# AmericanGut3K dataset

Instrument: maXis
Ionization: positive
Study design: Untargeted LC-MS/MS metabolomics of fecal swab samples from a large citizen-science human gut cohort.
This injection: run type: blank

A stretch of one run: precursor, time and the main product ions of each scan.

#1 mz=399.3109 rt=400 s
       MZ    I(rel)
  125.016         8
  143.015        15
  221.223         9
  299.169         8
  379.316        39
  380.341        10
  381.314        17
  397.290        11
  397.331        19
  399.309       100

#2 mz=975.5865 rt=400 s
       MZ    I(rel)
  163.148        13
  337.087        13
  483.855        13
  621.363        11
  644.597        23
  861.460        14
  971.151        12
  971.632        15
  973.934        17
  975.593       100

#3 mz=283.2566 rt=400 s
       MZ    I(rel)
   81.068        44
   95.086       100
   97.066        64
  101.957        49
  109.099        94
  123.114        43
  141.125        43
  247.245        54
  265.256        56
  281.253        44

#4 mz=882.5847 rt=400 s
       MZ    I(rel)
   95.086        16
  160.084        18
  291.231        16
  465.241        20
  585.418        18
  796.819        24
  821.449        27
  822.421        19
  839.027        19
  882.581       100

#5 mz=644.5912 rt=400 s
       MZ    I(rel)
  121.013        11
  137.009        28
  153.005        18
  155.018        40
  171.015       100
  172.016        18
  391.308        50
  392.303        10
  641.400        12
  644.594        63

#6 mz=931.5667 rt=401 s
       MZ    I(rel)
  121.104        15
  277.199        11
  290.206        11
  477.325        11
  628.087        11
  845.449        10
  927.619        20
  928.573        16
  928.597        18
  931.562       100

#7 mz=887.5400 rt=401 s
       MZ    I(rel)
  145.103        14
  487.774         9
  675.986         8
  823.454        13
  883.640        14
  884.077        11
  884.477        12
  885.573        12
  885.910        10
  887.537       100

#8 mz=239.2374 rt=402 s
       MZ    I(rel)
   83.084         4
   89.060         4
   95.084         8
  109.102         4
  147.073         5
  151.114         2
  165.168         4
  225.169         4
  239.236       100

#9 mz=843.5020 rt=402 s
       MZ    I(rel)
  349.202        10
  530.358         9
  590.531         9
  786.449         9
  839.424        14
  839.476        15
  839.551        16
  840.454        11
  840.560        16
  843.507       100

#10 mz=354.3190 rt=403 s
       MZ    I(rel)
   75.025        15
   77.006        23
   95.017        18
  117.073        26
  313.293        47
  314.294        16
  331.303       100
  332.305        38
  349.312        18
  354.319        77

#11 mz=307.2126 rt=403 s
       MZ    I(rel)
  107.075         9
  137.009        17
  171.016        81
  179.071        12
  223.117        21
  239.113        25
  289.257        11
  305.210        23
  305.250        75
  307.210       100

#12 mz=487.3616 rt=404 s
       MZ    I(rel)
   81.030         3
  216.922         3
  283.171         3
  307.208         3
  329.244         4
  334.194         4
  395.719         5
  425.793         4
  485.386         3
  487.361       100

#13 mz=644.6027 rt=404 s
       MZ    I(rel)
  137.009        18
  153.002        19
  155.019        31
  171.013       100
  172.019         8
  189.028        10
  227.200         6
  391.305        37
  392.308        12
  407.287         7

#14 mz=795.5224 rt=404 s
       MZ    I(rel)
  140.081        17
  177.120        19
  222.078        12
  225.044        14
  247.203        24
  248.207        16
  291.232        13
  321.238        16
  793.489       100
  795.534        58

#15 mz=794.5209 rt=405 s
       MZ    I(rel)
   86.102         8
   87.045        10
  192.116         8
  292.218         9
  315.175         8
  505.618         7
  790.558        11
  791.488         8
  792.582        10
  794.525       100

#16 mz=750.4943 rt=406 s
       MZ    I(rel)
   85.099        19
   87.043        21
  147.101        17
  247.206        14
  291.232        26
  376.257        13
  386.269        13
  434.302        16
  572.367        14
  750.504       100

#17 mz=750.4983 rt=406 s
       MZ    I(rel)
   87.045        18
   89.062        21
  247.205        22
  371.296        17
  391.192        19
  423.308        15
  536.883        14
  747.454        15
  748.963        14
  750.507       100

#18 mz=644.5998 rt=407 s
       MZ    I(rel)
   89.063         8
  137.008        18
  153.005        13
  155.019        23
  171.013       100
  172.018        10
  173.014        15
  337.225         6
  391.308        29
  392.312        24

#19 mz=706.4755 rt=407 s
       MZ    I(rel)
   89.062        11
  165.093        10
  203.132        10
  247.203        12
  249.170        10
  291.228        11
  524.379        10
  595.913        10
  649.403        20
  706.480       100

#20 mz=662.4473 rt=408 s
       MZ    I(rel)
  153.002        19
  155.019        42
  171.015        51
  202.135        13
  209.125        13
  291.232        18
  319.225        15
  367.265        25
  643.584        52
  662.447       100

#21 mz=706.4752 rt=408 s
       MZ    I(rel)
   87.043         8
   89.061         9
  177.110        10
  200.974         7
  205.105        11
  291.234         9
  367.261        13
  703.548        10
  704.573         8
  706.472       100

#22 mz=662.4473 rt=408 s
       MZ    I(rel)
   89.062        20
  147.043        12
  155.019        20
  171.014        47
  205.146        13
  291.232        14
  367.264        25
  391.303        26
  643.581        44
  662.452       100

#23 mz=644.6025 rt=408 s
       MZ    I(rel)
  121.013        14
  137.008        19
  153.004        14
  155.020        20
  156.020         9
  171.015       100
  172.010         7
  391.307        44
  392.302        11
  393.309         7

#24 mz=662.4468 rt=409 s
       MZ    I(rel)
  137.009        20
  153.004         9
  155.022         9
  171.014        27
  247.206        27
  291.225        13
  321.240        16
  391.308        16
  643.586        28
  662.450       100

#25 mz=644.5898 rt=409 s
       MZ    I(rel)
  121.015         6
  137.008        15
  139.022         5
  153.004        26
  155.020        22
  171.014       100
  173.015        11
  391.306        23
  392.305        10
  644.588        28

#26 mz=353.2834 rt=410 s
       MZ    I(rel)
   75.025        14
   93.036         9
   95.015        20
  117.071        11
  131.090        15
  147.085        10
  313.291        40
  331.301       100
  332.306        20
  349.310        27

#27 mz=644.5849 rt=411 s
       MZ    I(rel)
  121.015        14
  137.011        13
  153.003        24
  154.002         9
  155.019        25
  171.014       100
  391.305        49
  392.313        17
  407.299         6
  644.587        69

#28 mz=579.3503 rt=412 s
       MZ    I(rel)
  116.083         7
  117.092         8
  229.145         5
  245.138         6
  315.137         5
  339.399         6
  459.308         7
  493.242         7
  519.338         8
  579.351       100

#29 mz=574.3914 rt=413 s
       MZ    I(rel)
  121.053         6
  133.088         8
  147.108         7
  165.089         5
  191.107         5
  275.075         6
  291.233        14
  529.367        10
  530.338         9
  574.392       100

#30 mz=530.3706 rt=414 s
       MZ    I(rel)
   85.102        20
  121.018        13
  121.066        13
  133.089        13
  215.129        11
  281.703        10
  360.224        17
  486.345        11
  511.410        14
  530.370       100

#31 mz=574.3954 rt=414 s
       MZ    I(rel)
  107.084        13
  242.286        23
  247.202        17
  368.235        13
  377.303        13
  399.214        13
  529.381        20
  571.521        19
  572.272        13
  574.393       100

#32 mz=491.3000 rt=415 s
       MZ    I(rel)
   77.009         4
  227.095         5
  255.231         4
  339.241         4
  355.145         4
  363.164         4
  433.300         4
  475.312         4
  488.361         8
  491.298       100

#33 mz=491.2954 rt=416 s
       MZ    I(rel)
  184.071         3
  251.049         2
  288.193         2
  310.168         2
  368.239         2
  433.299         3
  488.358         3
  489.266         2
  489.353         3
  491.299       100

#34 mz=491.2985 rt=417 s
       MZ    I(rel)
   80.058         2
  120.091         2
  161.084         2
  177.102         2
  251.046         2
  410.282         2
  475.281         2
  488.365         4
  489.355         4
  491.298       100

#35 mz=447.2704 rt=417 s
       MZ    I(rel)
  163.110         8
  177.145         7
  256.228         8
  357.273         9
  390.408         9
  404.317        14
  407.313         7
  444.982         7
  445.159         8
  447.269       100

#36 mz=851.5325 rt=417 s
       MZ    I(rel)
  387.233        14
  496.826        14
  516.410        16
  747.480        13
  794.465        16
  805.531        33
  847.579        25
  848.490        12
  848.563        17
  851.539       100

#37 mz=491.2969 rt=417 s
       MZ    I(rel)
  153.005         2
  172.020         3
  255.232         4
  293.278         2
  390.730         2
  443.042         2
  488.261         2
  488.354         4
  489.313         4
  491.299       100

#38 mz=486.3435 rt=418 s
       MZ    I(rel)
   99.117        12
  101.061        12
  115.955        17
  121.065        19
  140.071        13
  171.015        12
  212.948        21
  400.172        12
  441.322        21
  486.346       100

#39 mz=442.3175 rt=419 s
       MZ    I(rel)
   89.059        16
  183.104        21
  213.912        15
  271.153        27
  273.222        15
  299.147        26
  397.296        22
  439.243        16
  440.255        18
  442.317       100

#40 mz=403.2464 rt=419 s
       MZ    I(rel)
  104.071        10
  117.067         8
  137.024         9
  172.020        12
  299.234        10
  305.246        11
  384.849        11
  387.220        13
  401.255         9
  403.247       100

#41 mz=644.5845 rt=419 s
       MZ    I(rel)
  121.012         9
  137.009        22
  153.003        31
  155.016        22
  171.014       100
  172.013         9
  391.305        61
  393.307        10
  407.299        12
  644.590        66

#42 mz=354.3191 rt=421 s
       MZ    I(rel)
   77.005         9
  117.074         8
  131.087         7
  313.292        33
  331.304       100
  332.306        19
  333.304         6
  349.315        21
  350.321         7
  354.318        61

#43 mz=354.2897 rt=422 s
       MZ    I(rel)
   77.005        10
   95.015        12
  117.072        13
  131.088         9
  147.084         8
  313.293        34
  314.291         6
  331.302       100
  332.308        15
  349.312        19

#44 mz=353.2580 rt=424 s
       MZ    I(rel)
   75.026        23
   77.005        20
   93.037        14
   95.015        14
  117.072        31
  131.088        18
  147.082        15
  313.291        38
  331.303       100
  349.313        25

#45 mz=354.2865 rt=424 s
       MZ    I(rel)
   75.026        23
   77.005        14
   95.016        24
  117.072        23
  131.089        21
  147.083         8
  313.294        29
  331.303       100
  332.305        28
  349.311        22

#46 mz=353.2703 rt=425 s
       MZ    I(rel)
   75.025         8
   77.004         9
   95.015        13
  117.073        16
  131.090        20
  135.080         8
  313.294        31
  331.302       100
  332.306        17
  349.311        26

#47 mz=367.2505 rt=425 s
       MZ    I(rel)
   83.009        44
   87.027        47
  151.145        42
  193.039        39
  195.103        39
  200.171        45
  201.167        41
  207.208        50
  263.196       100
  365.205        41

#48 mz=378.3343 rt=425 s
       MZ    I(rel)
   94.031         7
   97.047         7
  129.048         9
  189.091         8
  196.173         7
  257.111         7
  279.121         7
  319.160         6
  348.280         7
  378.339       100

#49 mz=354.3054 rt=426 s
       MZ    I(rel)
   75.025        13
   77.005        15
  117.071        13
  131.088        23
  313.292        31
  314.294        13
  331.303       100
  332.305        23
  338.341        18
  349.313        18

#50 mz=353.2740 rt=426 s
       MZ    I(rel)
   75.025         9
   77.004         8
   95.016        16
  117.074        14
  131.089        16
  147.084        14
  313.292        28
  331.302       100
  332.304        16
  349.315        25

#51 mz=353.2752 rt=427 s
       MZ    I(rel)
   75.026        12
   95.016        16
  117.072         7
  131.088        14
  135.083         7
  147.084        14
  313.292        27
  331.302       100
  332.305        21
  349.314        21

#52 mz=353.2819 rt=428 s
       MZ    I(rel)
   77.005         8
   95.016         8
  117.074         9
  131.088        11
  147.083         6
  313.293        22
  331.303       100
  332.305        25
  349.313        16
  353.282        15

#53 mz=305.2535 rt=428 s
       MZ    I(rel)
   81.070        79
   97.100       100
  178.075        67
  213.030        61
  241.935        52
  243.121        48
  288.306        61

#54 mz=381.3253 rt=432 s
       MZ    I(rel)
  127.030         5
  128.040         6
  129.050        12
  145.044         7
  155.093         7
  232.941         5
  347.286         8
  363.335        14
  379.306         8
  381.328       100

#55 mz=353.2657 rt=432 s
       MZ    I(rel)
   75.026         8
   93.036        10
   95.016        18
  117.072        16
  131.089        16
  313.291        39
  331.303       100
  332.306        23
  349.313        18
  353.268        64

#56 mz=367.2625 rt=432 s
       MZ    I(rel)
  109.108         8
  111.077         6
  152.150         7
  227.126         6
  268.097         6
  280.186         6
  322.143         6
  340.978         5
  365.173         6
  367.261       100

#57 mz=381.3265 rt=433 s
       MZ    I(rel)
   87.047         5
  129.045        11
  130.045         5
  143.019         5
  145.041        16
  251.277         5
  282.141         6
  329.283         5
  341.816         5
  381.332       100

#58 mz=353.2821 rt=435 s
       MZ    I(rel)
   93.036         7
   95.014        16
  117.073        18
  131.087        13
  147.083         8
  313.293        21
  314.297         8
  331.303       100
  332.305        18
  349.314        22

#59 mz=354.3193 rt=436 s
       MZ    I(rel)
   75.026        14
   77.007        13
   93.037        12
  117.074        24
  131.088        21
  313.294        22
  331.303       100
  332.307        23
  349.309        20
  354.316        69

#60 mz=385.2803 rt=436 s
       MZ    I(rel)
  132.996        15
  143.013       100
  144.015        22
  145.013        11
  157.025        17
  199.078        14
  373.182        10
  383.276        59
  383.334        24
  385.276        96
